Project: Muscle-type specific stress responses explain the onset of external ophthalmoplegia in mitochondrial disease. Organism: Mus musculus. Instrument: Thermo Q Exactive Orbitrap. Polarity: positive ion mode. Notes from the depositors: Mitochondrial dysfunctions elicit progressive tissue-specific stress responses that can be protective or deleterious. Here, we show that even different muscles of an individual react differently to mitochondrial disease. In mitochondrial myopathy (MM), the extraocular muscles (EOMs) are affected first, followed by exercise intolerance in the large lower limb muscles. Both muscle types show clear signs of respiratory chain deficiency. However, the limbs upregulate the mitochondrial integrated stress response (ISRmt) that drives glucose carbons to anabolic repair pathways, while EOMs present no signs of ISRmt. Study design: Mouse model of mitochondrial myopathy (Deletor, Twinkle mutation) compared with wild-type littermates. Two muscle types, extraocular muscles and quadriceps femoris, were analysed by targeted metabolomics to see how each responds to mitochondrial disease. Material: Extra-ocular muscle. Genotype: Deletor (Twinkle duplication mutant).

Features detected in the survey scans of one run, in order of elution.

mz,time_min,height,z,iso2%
309.278,2.31,5.8e5,-,-
424.363,2.31,5.2e5,-,-
344.222,2.31,5.2e5,-,-
339.253,2.31,5.1e5,-,-
149.023,2.31,4.7e5,-,-
329.232,2.31,4.7e5,-,-
334.295,2.31,4.4e5,-,-
350.233,2.31,4.0e5,-,-
388.306,2.31,3.9e5,-,-
312.253,2.31,3.7e5,-,-
319.227,2.31,3.6e5,-,-
425.290,2.31,3.6e5,-,-
404.300,2.31,3.5e5,-,-
443.300,2.31,3.5e5,-,-
340.284,2.31,2.7e5,-,-
714.605,2.31,2.6e5,-,-
359.279,2.31,2.6e5,-,-
316.248,2.33,1.4e6,-,-
360.274,2.33,1.3e6,-,-
446.348,2.33,1.3e6,1,-
295.263,2.33,1.2e6,-,-
338.217,2.33,1.0e6,-,-
350.326,2.33,1.0e6,-,-
381.202,2.33,9.6e5,-,-
342.264,2.33,9.3e5,-,-
346.258,2.33,8.8e5,-,-
297.279,2.33,7.8e5,-,-
374.254,2.33,6.7e5,-,-
297.206,2.33,6.5e5,-,-
291.195,2.33,6.2e5,-,-
275.200,2.33,6.2e5,-,-
336.311,2.33,6.0e5,-,-
348.274,2.33,5.9e5,-,-
332.243,2.33,5.3e5,-,-
292.227,2.33,5.3e5,-,-
427.305,2.33,5.0e5,-,-
321.242,2.33,4.8e5,-,-
339.208,2.33,4.6e5,-,-
325.201,2.33,4.5e5,-,-
363.294,2.33,4.4e5,-,-
